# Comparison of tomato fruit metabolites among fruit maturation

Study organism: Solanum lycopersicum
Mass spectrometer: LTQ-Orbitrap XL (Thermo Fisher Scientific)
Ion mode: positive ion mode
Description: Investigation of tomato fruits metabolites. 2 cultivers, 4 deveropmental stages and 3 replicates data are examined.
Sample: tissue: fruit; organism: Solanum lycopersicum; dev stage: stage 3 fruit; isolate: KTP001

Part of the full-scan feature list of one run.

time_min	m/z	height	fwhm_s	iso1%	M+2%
32.10	578.257	3.9e4	27	-	-
32.26	199.279	4.3e4	11	-	-
32.32	195.088	2.5e5	77	-	-
32.32	199.273	5.8e4	19	-	-
32.36	327.084	4.6e4	11	-	-
32.39	327.101	3.7e4	9	-	-
32.45	235.176	5.2e4	25	-	-
32.45	578.274	3.7e4	30	-	-
32.48	327.071	5.7e4	11	-	-
32.51	578.455	4.3e4	13	-	-
32.51	235.186	4.1e4	19	-	-
32.51	578.505	3.7e4	11	-	-
32.58	235.175	5.3e4	21	-	-
32.58	285.170	4.1e4	32	-	-
32.61	199.274	6.7e4	36	-	-
32.64	327.077	5.9e4	15	-	-
32.77	578.463	4.1e4	13	-	-
32.89	199.275	6.3e4	20	-	-
32.92	273.254	9.3e4	26	20	-
32.92	346.222	6.1e4	381	-	-
32.92	327.080	5.1e4	9	-	-
32.92	175.148	3.7e4	41	-	-
32.95	578.219	4.7e4	18	-	-
32.95	578.232	3.9e4	28	-	-
32.98	199.276	5.0e4	11	-	-
32.98	193.159	4.2e4	31	-	-
33.01	199.268	6.4e4	9	-	-
33.04	327.054	5.2e4	13	-	-
33.07	577.908	3.9e4	11	-	-
33.13	211.169	3.7e4	45	-	-
33.13	327.044	3.6e4	11	-	-
33.23	625.254	3.5e4	13	-	-
33.29	147.031	9.2e4	581	-	-
33.32	235.184	7.1e4	21	-	-
33.35	195.088	2.4e5	60	-	-
33.35	327.085	3.4e4	6	-	-
33.42	578.361	3.4e4	36	-	-
33.48	327.066	4.5e4	19	-	-
33.55	110.020	3.9e4	38	-	-
33.58	578.249	3.5e4	13	-	-
33.61	235.176	5.7e4	36	-	-
33.64	235.186	6.3e4	11	-	-
33.67	199.271	7.1e4	25	-	-
33.67	364.233	4.9e4	111	-	-
33.67	179.107	3.7e4	101	-	-
33.67	177.034	3.6e4	30	-	-
33.83	577.988	3.4e4	19	-	-
33.92	327.085	4.8e4	17	-	-
33.92	578.099	3.4e4	25	-	-
33.95	294.243	4.0e4	23	-	-
33.98	327.074	6.0e4	40	-	-
34.05	219.187	2.7e5	21	16	-
34.11	235.175	6.5e4	50	-	-
34.11	327.080	4.7e4	47	-	-
34.11	578.389	4.3e4	13	-	-
34.17	199.272	6.7e4	13	-	-
34.17	578.080	4.7e4	11	-	-
34.17	578.137	3.5e4	21	-	-
34.20	127.039	1.8e5	364	-	-
34.20	578.293	5.0e4	21	-	-
34.24	327.070	4.4e4	15	-	-
34.27	199.274	5.8e4	23	-	-
34.30	235.186	4.7e4	13	-	-
34.30	406.243	3.4e4	74	-	-
34.33	195.088	2.5e5	25	-	-
34.36	578.177	4.4e4	13	-	-
34.39	578.248	4.4e4	14	-	-
34.53	253.090	4.7e4	19	-	-
34.58	578.093	3.8e4	10	-	-
34.61	235.184	6.1e4	101	-	-
34.64	578.250	5.4e4	7	-	-
34.64	578.299	3.6e4	13	-	-
34.64	578.230	3.5e4	12	-	-
34.67	327.058	6.7e4	9	-	-
34.67	190.051	3.6e4	39	-	-
34.67	190.068	3.5e4	73	-	-
34.70	195.088	2.4e5	19	-	-
34.70	327.067	6.1e4	20	-	-
34.70	578.062	4.2e4	14	-	-
34.73	199.275	5.9e4	9	-	-
34.79	327.072	7.0e4	23	-	-
34.79	578.127	3.8e4	33	-	-
34.82	199.272	6.9e4	43	-	-
34.82	327.063	6.2e4	15	-	-
34.82	578.208	3.6e4	13	-	-
34.92	195.088	2.6e5	83	-	-
34.92	578.020	4.3e4	21	-	-
34.92	577.994	4.2e4	19	-	-
34.92	578.148	3.5e4	47	-	-
35.10	578.155	3.9e4	45	-	-
35.14	578.308	3.6e4	23	-	-
35.17	327.078	4.5e4	8	-	-
35.17	138.091	4.0e4	73	-	-
35.29	578.115	4.0e4	19	-	-
35.33	235.175	5.4e4	13	-	-
35.48	578.096	4.5e4	37	-	-
35.52	578.053	3.4e4	18	-	-
35.55	171.149	3.0e5	28	-	-
35.55	199.263	4.0e4	24	-	-
35.55	409.162	3.7e4	17	-	-
35.58	105.070	1.1e5	15	-	-
35.58	762.211	1.1e5	18	38	89
35.58	199.265	8.1e4	22	-	-
35.58	327.070	8.1e4	13	-	-
35.58	281.102	7.3e4	17	-	-
35.58	474.249	6.5e4	18	-	-
35.58	577.878	5.1e4	9	-	-
35.58	578.008	4.5e4	11	-	-
35.58	165.076	3.4e4	17	-	-
35.61	418.222	5.7e4	15	-	-
35.61	369.170	3.7e4	18	-	-
35.64	766.205	3.4e4	17	34	-
35.64	289.164	3.4e4	9	-	-
35.67	199.267	6.2e4	32	-	-
35.67	267.123	3.5e4	22	-	-
35.67	577.992	3.4e4	15	-	-
35.70	578.070	4.5e4	17	-	-
35.76	327.057	5.1e4	15	-	-
35.79	327.061	6.0e4	15	-	-
35.79	578.166	3.7e4	23	-	-
35.82	578.227	3.5e4	27	-	-
35.89	327.069	6.2e4	15	-	-
35.92	235.185	1.0e5	13	-	-
35.92	235.176	9.1e4	23	-	-
35.92	235.186	6.7e4	10	-	-
36.02	578.311	4.0e4	6	-	-
36.05	578.182	4.7e4	27	-	-
36.11	327.056	4.2e4	13	-	-
36.14	578.043	3.6e4	34	-	-
36.17	199.267	7.1e4	15	-	-
36.17	327.064	5.5e4	11	-	-
36.17	255.195	3.8e4	29	-	-
36.33	378.044	3.5e4	51	-	-
36.40	199.268	5.6e4	11	-	-
36.43	327.050	4.9e4	10	-	-
36.49	288.253	4.4e4	19	-	-
36.56	195.088	2.3e5	31	-	-
36.59	108.044	4.2e4	25	-	-
36.62	235.176	7.5e4	34	-	-
36.62	327.059	4.9e4	27	-	-
36.62	578.308	3.9e4	13	-	-
36.68	578.201	4.4e4	21	-	-
36.81	130.008	5.3e4	144	-	-
36.88	199.268	6.9e4	15	-	-
36.88	578.430	3.7e4	11	-	-
36.91	199.271	6.2e4	15	-	-
36.91	327.078	5.0e4	19	-	-
36.91	129.127	3.4e4	19	-	-
36.94	578.191	4.9e4	11	-	-
37.00	327.084	3.4e4	15	-	-
37.19	327.061	6.3e4	7	-	-
37.19	577.985	3.8e4	23	-	-
37.22	199.271	6.9e4	21	-	-
37.22	577.896	4.0e4	19	-	-
37.28	578.208	4.9e4	23	-	-
37.28	578.286	4.4e4	13	-	-
37.31	583.255	3.9e4	11	-	-
37.35	199.271	7.0e4	30	-	-
37.47	327.063	6.1e4	11	-	-
37.47	578.131	4.0e4	6	-	-
37.50	171.149	3.0e5	34	-	-
37.57	327.073	5.8e4	23	-	-
37.60	578.194	4.0e4	11	-	-
37.63	235.177	8.9e4	8	-	-
37.63	235.175	5.2e4	21	-	-
37.63	102.090	3.8e4	15	-	-
37.63	577.919	3.5e4	19	-	-
37.79	327.061	4.6e4	21	-	-
37.82	578.001	4.0e4	17	81	-
37.85	199.273	7.8e4	28	-	-
37.85	578.200	3.9e4	11	-	-
37.98	327.068	5.9e4	11	-	-
38.07	195.088	2.3e5	93	-	-
38.07	235.186	5.9e4	30	-	-
38.07	578.007	3.4e4	34	-	-
38.10	171.149	3.1e5	13	-	-
38.10	199.275	7.5e4	28	-	-
38.10	327.064	6.0e4	34	-	-
38.10	235.173	5.1e4	11	-	-
38.10	578.014	4.0e4	11	-	-
38.17	577.854	4.1e4	13	-	-
38.23	327.079	6.6e4	12	-	-
38.26	145.050	1.9e5	47	-	-
38.26	199.277	6.3e4	21	-	-
38.32	327.067	6.0e4	13	-	-
38.32	578.080	4.6e4	12	-	-
38.36	323.306	3.7e4	12	-	-
38.48	327.053	4.6e4	9	-	-
38.48	577.923	3.8e4	34	-	-
38.58	327.047	5.2e4	11	-	-
38.58	578.183	3.5e4	40	-	-
38.64	327.050	5.4e4	8	-	-
38.83	327.073	4.9e4	15	-	-
38.86	195.088	2.3e5	38	-	-
38.86	235.184	9.4e4	13	-	-
38.86	235.175	7.9e4	21	-	-
38.86	199.276	6.8e4	45	-	-
38.86	327.085	6.0e4	10	-	-
38.86	578.365	4.1e4	10	-	-
38.89	578.049	5.9e4	13	-	-
